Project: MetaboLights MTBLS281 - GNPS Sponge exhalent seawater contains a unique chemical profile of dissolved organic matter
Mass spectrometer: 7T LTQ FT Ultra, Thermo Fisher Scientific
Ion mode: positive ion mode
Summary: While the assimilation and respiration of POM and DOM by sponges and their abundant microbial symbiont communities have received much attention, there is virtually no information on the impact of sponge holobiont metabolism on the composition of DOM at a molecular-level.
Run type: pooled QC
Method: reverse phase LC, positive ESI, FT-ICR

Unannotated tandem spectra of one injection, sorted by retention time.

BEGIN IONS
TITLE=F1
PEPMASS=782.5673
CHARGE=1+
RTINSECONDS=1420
272.1394 25
400.8407 23
421.3237 24
514.7452 28
591.5323 23
596.4720 33
620.2634 40
657.5923 27
676.1147 28
691.1592 51
738.4747 24
745.8448 28
754.4849 43
764.2131 100
END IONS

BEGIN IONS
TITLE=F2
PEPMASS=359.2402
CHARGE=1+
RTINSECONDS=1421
205.1658 6
234.1812 8
266.2600 9
300.2016 6
310.1844 6
314.2259 10
315.1500 10
315.9871 6
317.2343 6
324.3951 19
341.3375 9
342.1241 92
343.0654 51
359.2437 100
END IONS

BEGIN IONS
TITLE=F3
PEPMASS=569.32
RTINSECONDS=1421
316.3170 9
344.3716 8
381.1393 8
407.2857 13
504.4775 10
507.0973 22
509.2885 7
523.0327 11
525.2598 9
526.1940 20
533.3312 13
550.8878 100
551.6112 15
552.3630 27
END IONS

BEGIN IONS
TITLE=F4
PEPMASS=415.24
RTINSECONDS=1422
235.0771 10
239.1927 9
263.0618 12
287.2526 9
326.9563 12
354.3463 10
356.1329 11
357.1807 15
369.2224 11
371.2283 19
387.1962 9
396.1807 9
397.0289 100
398.2314 27
END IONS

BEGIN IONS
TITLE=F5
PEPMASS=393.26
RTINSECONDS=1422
209.1957 5
219.0676 15
221.0979 36
237.0177 5
249.0201 4
265.0186 100
289.0992 7
305.0876 7
331.1816 4
347.1412 40
349.2260 7
357.2932 6
365.2776 4
375.0742 40
END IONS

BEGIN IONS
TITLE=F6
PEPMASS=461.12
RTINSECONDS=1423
277.1249 7
315.2473 16
315.9773 7
333.2397 8
398.2873 7
401.1827 13
403.3207 16
415.0544 16
417.2398 11
425.0461 14
442.2695 58
443.1930 100
444.1498 7
451.7689 11
END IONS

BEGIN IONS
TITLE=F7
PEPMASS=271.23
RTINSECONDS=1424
151.0614 5
201.1664 5
210.9247 8
212.2237 5
213.0936 6
217.2527 12
225.2640 9
226.0891 10
226.8351 6
228.9894 6
235.1934 42
243.1746 12
253.0399 100
254.1039 6
END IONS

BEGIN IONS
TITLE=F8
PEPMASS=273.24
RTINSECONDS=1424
113.9143 10
175.0556 7
213.1093 11
214.0529 7
215.0681 10
217.0783 8
227.1804 10
230.1806 6
231.0955 8
231.8772 8
244.0054 6
245.0141 10
255.1771 100
256.1396 21
END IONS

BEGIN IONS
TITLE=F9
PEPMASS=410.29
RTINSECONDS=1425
256.1406 3
347.2589 6
348.2148 3
352.1581 4
364.0032 8
365.1342 7
366.2947 4
367.2924 7
382.2327 5
383.3366 5
392.0368 45
393.1146 100
393.8037 4
400.6957 4
END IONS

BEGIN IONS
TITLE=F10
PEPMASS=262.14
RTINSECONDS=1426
145.9414 12
159.9087 3
202.0688 28
203.0806 10
206.0011 100
207.0343 5
244.0746 10
246.0582 4
247.1103 60
248.1335 5
END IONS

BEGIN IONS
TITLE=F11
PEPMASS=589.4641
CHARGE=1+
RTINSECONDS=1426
219.0612 13
236.9906 6
293.0865 21
313.1970 11
331.0063 6
459.3846 17
461.1559 5
477.1844 7
515.3224 17
545.1423 100
547.3544 9
552.9897 3
571.3876 47
572.2525 13
END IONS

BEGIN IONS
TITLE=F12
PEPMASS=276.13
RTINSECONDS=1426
163.9848 9
188.0381 9
204.1285 10
216.2637 12
230.2066 29
232.2579 14
233.0278 15
234.0474 23
235.0517 12
246.2686 13
248.2134 19
258.0954 100
259.1334 26
261.0708 10
END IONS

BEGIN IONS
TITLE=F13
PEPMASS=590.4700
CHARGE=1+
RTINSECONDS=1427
293.1667 20
294.2626 13
313.1996 10
314.3232 31
332.2253 11
459.4316 19
460.4161 32
516.3104 26
545.2521 33
546.2802 100
548.3945 19
548.9573 11
554.5402 9
572.3761 72
END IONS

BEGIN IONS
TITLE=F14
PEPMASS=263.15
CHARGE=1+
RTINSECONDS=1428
146.0684 13
160.1499 4
161.0048 4
202.1215 25
203.0726 18
204.1171 3
206.0197 100
207.0618 35
235.1429 3
244.0875 4
245.1224 15
246.0661 6
247.0910 44
248.0760 32
END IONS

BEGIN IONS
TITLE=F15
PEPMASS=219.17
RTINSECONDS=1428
120.9309 11
123.0486 7
134.9921 9
159.0255 6
161.0240 10
163.0556 59
176.0753 6
177.1524 21
178.0565 16
189.2098 9
191.0493 10
200.9973 34
201.9668 11
203.0537 100
END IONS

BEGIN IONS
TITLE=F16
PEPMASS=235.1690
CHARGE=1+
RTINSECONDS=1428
175.0033 4
176.0591 4
179.0338 100
189.0874 6
193.0169 3
193.8397 3
207.0967 4
217.1197 21
218.0637 5
END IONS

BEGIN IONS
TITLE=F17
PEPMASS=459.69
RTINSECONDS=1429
303.9590 12
329.0975 16
384.3205 12
395.2336 15
400.9449 10
414.2053 18
415.2381 22
416.2843 18
423.2238 15
427.1307 15
439.7691 15
441.1775 100
442.2753 76
443.2075 11
END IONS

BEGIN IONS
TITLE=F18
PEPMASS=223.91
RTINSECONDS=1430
93.0010 13
121.1189 18
149.0919 14
163.1307 65
163.9586 27
164.9443 55
167.1732 14
177.0004 65
178.1688 28
181.1090 18
182.8327 100
205.0298 97
206.1805 99
207.0138 13
END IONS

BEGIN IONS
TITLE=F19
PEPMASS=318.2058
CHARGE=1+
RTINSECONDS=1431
262.0998 100
272.2396 9
273.1513 3
282.1744 3
290.2222 4
300.1343 23
301.0225 5
END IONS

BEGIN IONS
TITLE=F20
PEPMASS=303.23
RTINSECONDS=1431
232.0658 3
257.0284 5
267.0985 4
285.1115 100
286.1703 6
END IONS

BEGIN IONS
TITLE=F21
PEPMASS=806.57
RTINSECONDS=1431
339.0437 100
411.1549 39
425.2601 38
436.2267 71
439.3119 63
468.2636 40
469.8124 75
573.1657 79
612.2485 59
644.3144 64
709.4301 46
740.0970 73
744.6799 43
787.8786 61
END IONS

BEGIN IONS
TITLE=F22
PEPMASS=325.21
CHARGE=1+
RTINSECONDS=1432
163.0292 3
237.0818 3
268.0916 21
269.1346 100
279.2249 3
289.1725 6
307.1275 38
END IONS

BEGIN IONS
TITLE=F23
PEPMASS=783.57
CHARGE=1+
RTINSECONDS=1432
249.9478 31
339.1614 28
363.2370 35
449.2348 15
587.0300 17
660.9238 25
665.1553 17
703.4808 22
711.4448 20
726.6832 19
737.1105 34
764.7816 22
765.3579 100
765.9229 48
END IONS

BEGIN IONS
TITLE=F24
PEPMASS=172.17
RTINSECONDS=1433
71.9232 7
88.0867 9
88.9889 42
90.0214 17
111.8852 7
113.0410 10
116.0695 45
126.0837 12
128.0542 6
130.0679 100
130.9113 23
144.1038 10
154.0868 41
155.0451 14
END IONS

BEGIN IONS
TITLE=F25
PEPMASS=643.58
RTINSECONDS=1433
402.2287 13
507.2809 17
508.9540 27
539.5037 17
596.5327 18
599.3196 26
600.0680 16
606.8695 23
607.4363 23
608.4957 15
610.9030 20
625.0880 100
626.4097 19
635.4541 28
END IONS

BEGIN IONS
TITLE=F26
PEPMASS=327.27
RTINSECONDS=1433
213.0954 8
226.8958 7
228.1656 6
252.1271 6
267.0509 6
271.1827 9
281.1704 11
282.0854 10
283.1050 13
291.1132 21
299.2056 9
300.0637 6
309.1361 100
310.1378 16
END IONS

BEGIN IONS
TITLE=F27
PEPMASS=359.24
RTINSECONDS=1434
191.0071 7
248.1300 10
251.2589 8
265.2603 7
313.1342 16
314.3565 8
317.1659 10
323.2311 17
331.3039 7
332.1214 9
338.1567 10
340.2540 8
341.1370 100
342.1948 14
END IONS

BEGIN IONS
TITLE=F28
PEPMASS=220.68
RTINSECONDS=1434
136.9929 20
161.0493 17
164.0948 14
164.9876 11
175.0411 12
176.1446 19
177.0707 29
178.1352 35
179.0309 31
192.1752 29
193.0107 15
202.1717 56
203.1263 100
203.9949 53
END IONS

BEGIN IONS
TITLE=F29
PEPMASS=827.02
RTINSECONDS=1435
326.2545 25
383.2820 64
451.1665 33
469.1620 24
519.0176 63
587.2226 40
596.1978 39
623.1149 57
640.0557 41
666.0004 60
694.7134 26
698.2007 25
738.9918 34
808.4225 100
END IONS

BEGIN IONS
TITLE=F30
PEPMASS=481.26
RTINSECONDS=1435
229.9283 9
245.9483 10
419.1177 9
423.3120 10
424.7688 32
435.2353 11
436.3077 12
437.1729 12
445.2495 25
450.1982 9
453.1093 12
462.3515 8
463.1205 100
464.2673 21
END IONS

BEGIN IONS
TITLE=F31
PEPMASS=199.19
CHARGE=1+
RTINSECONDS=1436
80.9679 21
82.9445 21
84.0078 13
94.9526 12
96.9773 23
97.9667 11
110.0500 13
110.8574 11
122.0459 10
153.1440 19
157.1327 24
171.1567 21
181.0404 100
182.1461 24
END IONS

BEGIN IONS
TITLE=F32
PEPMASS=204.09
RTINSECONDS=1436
122.0865 5
125.9356 73
138.0836 10
148.1771 8
149.1355 3
160.0813 4
161.0541 3
162.1707 15
163.1579 6
167.9365 34
176.0783 6
186.0291 100
187.0585 6
189.1278 21
END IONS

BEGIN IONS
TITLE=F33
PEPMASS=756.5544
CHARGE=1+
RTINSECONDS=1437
262.9000 26
430.2463 21
454.0119 25
537.0797 22
595.3915 26
619.3235 19
675.7521 19
694.0995 25
712.3649 37
713.0789 17
721.1096 100
728.9029 18
738.2016 47
739.2090 39
END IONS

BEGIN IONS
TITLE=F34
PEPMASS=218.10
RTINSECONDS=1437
125.9996 29
160.1745 11
161.1044 13
162.0661 12
168.0264 92
172.2239 17
175.0679 21
176.1442 44
177.0807 40
186.0939 40
189.0280 26
200.0100 100
200.9806 26
203.1532 24
END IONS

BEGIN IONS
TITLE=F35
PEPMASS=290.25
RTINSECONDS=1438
93.0890 7
94.9685 15
106.9413 5
120.9707 33
133.0842 4
135.0224 39
175.1075 30
177.0793 100
202.9389 6
246.1635 3
254.2350 4
262.3053 4
272.1400 22
273.2068 9
END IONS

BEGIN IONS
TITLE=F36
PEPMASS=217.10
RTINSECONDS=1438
134.9048 19
146.9919 18
159.1633 32
161.1555 31
171.1845 26
172.9658 26
175.0598 46
176.0237 33
187.0942 19
188.0130 30
189.1201 70
198.9805 100
199.9798 26
202.1674 26
END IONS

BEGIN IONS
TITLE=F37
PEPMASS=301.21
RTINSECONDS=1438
189.1096 11
191.1337 10
237.0978 10
239.2509 10
241.1382 9
242.1877 11
243.0681 14
255.0405 21
256.1169 23
259.1375 13
265.1151 13
273.1298 27
283.1218 100
284.1084 18
END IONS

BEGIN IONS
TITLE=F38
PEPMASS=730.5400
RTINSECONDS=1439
335.2276 19
385.9796 13
397.3823 27
534.6157 19
571.0008 13
589.3720 60
613.7632 23
636.1161 16
671.2134 16
672.1803 21
686.0489 16
698.2598 51
702.4029 17
712.0560 100
END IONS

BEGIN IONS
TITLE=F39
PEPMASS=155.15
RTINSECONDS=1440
72.9311 100
113.1120 4
113.8711 26
127.0141 6
136.9474 15
138.1507 4
END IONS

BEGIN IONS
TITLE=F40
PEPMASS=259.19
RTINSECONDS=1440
184.9389 21
199.1801 12
200.1291 8
203.0867 10
213.0566 22
217.0527 22
217.9092 13
226.9430 21
229.2139 10
231.1139 29
232.1142 11
239.9270 9
241.0471 100
242.0438 52
END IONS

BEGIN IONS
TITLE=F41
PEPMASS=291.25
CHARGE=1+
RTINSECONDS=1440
121.0875 30
135.0190 29
136.1099 13
175.0998 21
177.1241 40
178.0603 50
218.1249 17
231.0916 22
247.2419 14
249.0329 13
259.0485 17
263.0648 19
273.1637 100
274.1137 26
END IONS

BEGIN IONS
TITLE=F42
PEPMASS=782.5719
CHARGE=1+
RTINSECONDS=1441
258.2651 17
305.1422 18
340.2224 18
384.2476 16
542.1416 17
618.2406 32
666.1391 26
693.1588 29
725.0129 18
736.1086 17
738.4304 66
741.8077 16
764.0204 100
764.7164 76
END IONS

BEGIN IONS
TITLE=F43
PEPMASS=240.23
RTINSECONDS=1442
110.9995 39
128.1474 6
130.0479 100
167.8183 6
180.2269 8
180.9765 9
194.1314 12
195.1060 9
195.8715 12
197.1540 8
198.0580 9
212.1664 9
222.1560 54
223.1621 12
END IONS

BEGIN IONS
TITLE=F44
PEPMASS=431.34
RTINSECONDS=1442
252.3008 5
285.2537 10
303.2518 6
371.1908 16
375.0345 8
385.3719 10
387.2849 4
388.1107 7
390.2738 5
395.1571 10
398.9789 6
412.6592 7
413.1853 100
414.1628 16
END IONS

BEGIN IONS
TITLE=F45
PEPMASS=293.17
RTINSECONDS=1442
171.1173 13
191.1037 12
204.2600 8
219.1142 77
220.1011 42
233.0987 14
247.2021 23
251.2060 12
257.2424 9
261.1893 11
265.1551 11
274.1349 15
275.0305 100
275.9908 21
END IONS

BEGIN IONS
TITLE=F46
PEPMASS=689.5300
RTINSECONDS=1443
398.2998 11
453.3458 14
458.1320 12
525.6221 22
534.8574 13
570.1557 11
573.3509 19
583.9658 12
600.3947 25
645.3234 19
653.3542 25
671.0037 45
671.9587 100
673.2227 17
END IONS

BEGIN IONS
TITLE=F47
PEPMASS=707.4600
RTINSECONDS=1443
337.0565 42
461.5335 34
507.3237 63
578.7705 30
580.5955 50
619.2410 100
647.8792 38
671.5184 65
677.2146 33
678.6417 47
688.6686 80
689.2670 56
690.1649 55
697.6597 55
END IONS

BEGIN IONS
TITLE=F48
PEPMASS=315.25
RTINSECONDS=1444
185.1643 12
241.0208 73
242.0057 9
251.1282 9
253.3089 8
254.2812 8
255.9167 8
256.8993 11
269.1282 25
271.2302 11
273.2674 11
279.2475 20
297.0637 100
297.9901 14
END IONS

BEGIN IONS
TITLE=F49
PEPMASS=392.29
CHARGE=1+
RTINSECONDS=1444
148.9269 44
150.0554 42
166.9796 12
258.2612 12
278.9862 13
292.1068 12
320.1731 13
334.9631 21
348.2814 25
356.1913 22
365.1937 13
374.1511 100
375.1129 48
392.2937 19
END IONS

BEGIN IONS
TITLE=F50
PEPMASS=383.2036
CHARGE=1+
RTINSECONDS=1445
267.0273 22
281.1235 13
327.0603 100
364.6821 4
365.2155 12
END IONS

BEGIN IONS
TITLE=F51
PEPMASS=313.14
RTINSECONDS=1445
90.9136 22
149.0338 36
204.9039 100
253.2705 8
254.2070 8
255.1514 6
256.9616 8
267.0565 6
269.1947 10
271.0575 18
277.1195 11
285.1210 10
295.0930 68
296.1881 11
END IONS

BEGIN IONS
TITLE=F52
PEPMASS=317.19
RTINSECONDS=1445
212.1529 12
217.1139 21
229.1192 30
243.0985 29
245.1332 10
251.2685 14
255.1190 14
257.0361 34
266.1158 14
270.1084 13
271.2840 51
273.2367 9
281.1208 13
299.1209 100
END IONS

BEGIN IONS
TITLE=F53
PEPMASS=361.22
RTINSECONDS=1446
184.9562 8
258.9196 100
343.0926 14
END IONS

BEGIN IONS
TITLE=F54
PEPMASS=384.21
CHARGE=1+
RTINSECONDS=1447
267.1659 16
268.1108 25
281.0735 9
282.0760 14
327.0576 46
328.1243 100
338.1570 3
340.1993 7
366.2568 8
367.1236 3
END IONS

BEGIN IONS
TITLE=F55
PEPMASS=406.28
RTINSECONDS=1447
258.9041 15
287.0298 3
361.0153 100
362.0209 3
388.2328 11
389.1608 5
END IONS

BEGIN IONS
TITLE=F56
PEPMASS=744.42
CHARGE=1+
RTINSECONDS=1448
253.1032 4
327.2254 4
383.1258 100
384.1957 86
499.1287 4
617.3463 5
725.9681 10
END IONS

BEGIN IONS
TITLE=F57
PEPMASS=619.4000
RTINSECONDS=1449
292.0430 10
419.2152 100
475.9887 8
491.5389 12
516.7232 9
539.6522 9
547.2138 10
561.4039 18
565.2709 8
574.9253 17
583.1636 14
600.6671 14
601.2551 40
601.9379 30
END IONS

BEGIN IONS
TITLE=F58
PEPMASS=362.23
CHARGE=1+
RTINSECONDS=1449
185.1104 13
185.9036 5
258.9661 66
260.0061 100
286.2785 5
286.8438 7
288.0664 5
303.1761 5
316.1956 4
318.1480 5
326.1871 5
343.1578 7
344.0275 17
345.1375 11
END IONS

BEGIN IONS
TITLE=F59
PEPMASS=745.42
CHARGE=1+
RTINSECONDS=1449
328.1684 10
383.2791 29
384.2504 87
385.2354 55
395.4341 7
407.3875 7
501.3232 7
569.2930 11
617.0900 8
649.3923 15
656.4341 17
681.8864 7
709.3912 28
727.1151 100
END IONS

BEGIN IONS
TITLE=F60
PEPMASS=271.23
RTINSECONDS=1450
187.0278 9
193.2313 11
211.0278 10
212.2471 9
213.0395 10
217.2145 16
226.0082 8
227.1828 8
229.0383 17
230.2091 13
235.1417 68
243.1591 19
253.0985 100
254.1637 14
END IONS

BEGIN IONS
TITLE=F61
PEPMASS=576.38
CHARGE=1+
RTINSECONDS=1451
375.3151 69
376.3163 31
413.2056 16
418.3495 15
429.9610 20
477.0331 22
518.3392 18
530.1924 16
533.1329 35
540.2576 16
541.0242 18
557.5510 17
558.2061 100
559.1879 71
END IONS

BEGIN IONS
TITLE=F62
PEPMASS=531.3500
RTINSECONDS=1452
226.9930 11
300.8771 9
331.1569 100
332.1612 18
356.1890 11
403.3253 17
449.0590 8
473.1653 17
485.3262 17
495.0863 9
501.5092 10
503.1893 16
513.1246 54
514.2391 26
END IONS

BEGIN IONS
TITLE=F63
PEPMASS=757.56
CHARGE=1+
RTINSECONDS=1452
304.0748 32
366.2004 29
383.9763 27
489.1779 31
589.1602 29
595.2332 25
617.3171 48
631.3699 24
645.1144 23
714.5165 30
715.2598 79
733.1208 24
739.0269 100
740.3407 46
END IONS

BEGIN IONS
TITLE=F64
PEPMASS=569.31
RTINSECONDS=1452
297.0664 4
316.3749 4
415.2209 4
423.2614 7
433.3907 5
441.2418 7
478.9512 4
509.2244 8
525.2746 15
541.3427 8
550.3156 13
551.0527 44
552.2166 18
569.3178 100
END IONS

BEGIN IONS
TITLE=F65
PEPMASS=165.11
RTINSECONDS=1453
82.9536 19
120.0748 4
120.9484 6
123.0350 15
124.0134 74
137.0868 14
138.0950 3
147.0796 26
148.0576 100
END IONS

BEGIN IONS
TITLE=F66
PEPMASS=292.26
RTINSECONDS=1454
219.1960 100
246.1601 4
247.1512 3
264.1631 4
274.1833 31
275.1655 10
END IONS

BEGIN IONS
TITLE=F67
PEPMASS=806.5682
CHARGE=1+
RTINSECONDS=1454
421.1512 40
458.1597 54
489.5987 30
611.5748 38
633.8936 28
690.3679 47
734.3965 73
741.3846 50
753.2968 31
762.5676 58
770.2455 46
788.1338 100
790.5522 86
791.3038 36
END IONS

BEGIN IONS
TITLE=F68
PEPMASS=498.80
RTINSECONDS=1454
262.3158 4
420.3366 7
438.6870 5
441.7856 4
445.3363 3
452.3369 3
453.0418 12
455.2341 10
462.2203 5
463.0619 5
467.1857 3
470.4130 3
480.1969 45
480.8596 100
END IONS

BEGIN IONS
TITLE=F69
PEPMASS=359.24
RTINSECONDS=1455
159.1386 5
263.1807 6
299.2315 10
301.3101 8
303.0064 6
305.2729 5
306.2435 6
313.2098 12
315.1863 13
332.1095 6
340.2386 13
341.1370 100
342.0746 21
349.8114 6
END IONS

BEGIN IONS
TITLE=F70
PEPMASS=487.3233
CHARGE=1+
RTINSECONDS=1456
287.2408 31
359.2029 33
415.2474 18
427.2468 16
428.2853 12
429.3983 16
440.1409 11
441.1294 19
443.2536 18
445.2488 26
452.1199 30
468.3901 19
469.1721 100
470.1881 53
END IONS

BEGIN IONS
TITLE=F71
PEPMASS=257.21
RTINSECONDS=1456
182.8752 3
197.0218 6
199.1049 6
207.1456 8
211.1699 3
215.1048 7
216.1304 4
221.2487 4
225.0565 100
229.2684 7
239.0774 39
240.2066 11
242.1945 4
243.0876 10
END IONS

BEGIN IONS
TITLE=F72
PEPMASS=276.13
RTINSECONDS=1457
150.0744 6
176.1839 15
191.0547 5
192.2386 6
214.0159 7
216.2386 8
220.2277 11
230.1004 20
231.2738 9
234.0461 13
248.0506 17
249.1138 9
258.1279 100
259.0673 5
END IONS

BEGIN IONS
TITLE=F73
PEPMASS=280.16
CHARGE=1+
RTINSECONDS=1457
149.0354 18
149.9601 17
168.1302 6
204.9008 38
205.9142 100
220.1431 6
221.0638 4
224.0879 6
234.2711 4
238.1579 4
239.1083 8
252.2017 4
262.1336 34
262.9583 8
END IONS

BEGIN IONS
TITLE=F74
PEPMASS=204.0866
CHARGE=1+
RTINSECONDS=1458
84.0092 4
125.9269 64
137.8395 15
143.9991 4
160.0438 4
161.1014 4
162.0687 10
163.0667 14
167.9545 41
176.0161 7
183.1012 4
185.9430 100
187.0055 11
189.1066 16
END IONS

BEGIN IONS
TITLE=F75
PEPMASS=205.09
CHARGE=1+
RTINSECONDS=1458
126.9784 6
148.9120 100
160.0248 3
162.0722 6
163.0684 11
164.1081 7
169.0666 4
176.1604 3
177.0720 28
186.9623 35
187.9017 7
190.1517 4
END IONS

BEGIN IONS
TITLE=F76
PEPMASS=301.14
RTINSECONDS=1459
147.0527 11
200.1535 12
229.0856 14
241.1622 26
242.1750 12
243.2473 28
245.2229 19
255.2510 22
256.1216 15
258.1688 18
273.1978 15
282.0566 28
283.1103 100
283.9499 33
END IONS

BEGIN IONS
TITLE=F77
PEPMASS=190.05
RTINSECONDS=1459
119.9076 5
147.0219 3
148.0319 7
148.9681 100
161.0348 4
162.0991 8
172.0702 14
172.9578 8
190.0527 48
END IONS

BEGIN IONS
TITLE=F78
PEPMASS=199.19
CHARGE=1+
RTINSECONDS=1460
69.0532 16
80.9181 22
81.9640 25
83.0019 27
83.8859 33
108.0684 26
111.1487 21
114.9248 16
138.9526 16
152.9088 28
156.9402 20
171.1258 17
181.1539 100
182.1412 18
END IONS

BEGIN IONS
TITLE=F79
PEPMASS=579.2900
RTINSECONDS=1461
252.0155 5
301.2184 100
413.3138 12
419.1854 5
479.2361 5
480.7629 6
492.4173 5
522.9940 5
535.2014 10
536.3268 14
544.1135 5
550.4966 13
561.1195 37
562.1329 21
END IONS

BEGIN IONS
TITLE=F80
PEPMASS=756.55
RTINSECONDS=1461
388.3047 37
556.4001 19
565.8458 33
582.9733 27
603.2662 14
609.2442 18
614.1846 21
692.0062 30
702.0587 12
712.5831 17
713.3537 15
721.5757 13
738.1234 100
739.1899 63
END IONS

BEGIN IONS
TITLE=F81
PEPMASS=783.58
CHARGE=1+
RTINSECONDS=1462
249.1273 13
292.2124 16
359.1052 20
415.9342 12
480.8667 10
504.1472 19
593.1554 26
621.4940 10
681.3443 11
701.0734 21
712.4084 12
737.2546 11
753.3764 19
765.2444 100
END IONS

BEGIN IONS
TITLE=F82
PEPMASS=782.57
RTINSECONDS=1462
450.9487 32
490.1356 18
552.6165 33
573.3223 30
586.1451 17
606.5362 13
682.7044 18
695.2307 39
702.2844 36
710.2258 17
736.1541 15
746.8677 32
764.1717 100
765.2353 45
END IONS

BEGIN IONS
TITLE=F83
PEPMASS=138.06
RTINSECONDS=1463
82.1183 3
93.8883 10
94.9152 3
95.8974 100
96.8783 58
110.0090 29
110.9913 11
120.0146 30
121.0193 38
END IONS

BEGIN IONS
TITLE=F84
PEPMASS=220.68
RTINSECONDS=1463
161.1335 13
162.1142 16
163.1490 9
164.1970 9
175.2194 11
176.0704 14
177.2091 17
178.0133 22
191.9935 22
192.9839 12
202.0838 100
203.0568 83
204.1117 38
205.0751 11
END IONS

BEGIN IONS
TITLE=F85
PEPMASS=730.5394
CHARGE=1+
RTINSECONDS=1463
416.1234 65
445.0567 65
446.1623 76
503.3211 53
559.4834 60
589.5820 79
649.7106 57
668.2507 41
671.4910 47
672.1397 44
693.8976 89
708.0521 45
712.1846 100
713.5281 62
END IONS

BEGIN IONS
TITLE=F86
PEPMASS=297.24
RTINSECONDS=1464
183.0634 14
237.0550 4
238.1502 5
239.2887 5
253.3048 5
255.1290 6
269.1592 5
279.1526 100
280.0568 10
END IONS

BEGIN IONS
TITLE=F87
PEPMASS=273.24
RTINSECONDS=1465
214.1720 21
215.1633 11
227.0699 28
228.0876 16
229.0040 15
230.1609 28
231.0394 35
231.8981 10
241.1110 11
245.0888 25
255.1507 100
256.1472 26
258.2146 32
263.8842 13
END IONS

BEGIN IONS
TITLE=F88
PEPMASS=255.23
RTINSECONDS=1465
109.0882 6
135.1218 9
148.9960 5
171.0308 8
185.0275 5
191.1317 63
197.0798 7
199.1972 6
209.0944 100
212.9919 12
219.1085 6
222.1164 6
227.1516 7
237.1238 50
END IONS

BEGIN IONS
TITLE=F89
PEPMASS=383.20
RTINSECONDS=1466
266.9901 19
281.0485 15
295.3593 8
309.1932 9
315.2001 7
327.1163 100
337.1379 10
338.1694 18
339.0830 13
347.1128 10
352.7021 8
365.0045 90
366.1239 8
373.8382 7
END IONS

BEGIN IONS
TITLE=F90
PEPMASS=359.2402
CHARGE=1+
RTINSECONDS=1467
177.1966 13
199.1432 12
252.2606 10
278.2819 12
300.1386 17
314.0378 13
316.2282 12
319.0948 10
324.0987 14
332.2164 12
333.1518 11
341.0597 10
342.1084 100
343.1335 31
END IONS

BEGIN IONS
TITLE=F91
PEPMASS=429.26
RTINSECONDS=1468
301.9461 30
347.0925 21
349.2982 30
367.0371 27
369.3132 32
383.2162 56
385.0275 20
386.3192 34
387.1888 67
393.0488 48
401.2913 35
410.9332 100
411.4570 71
412.1486 42
END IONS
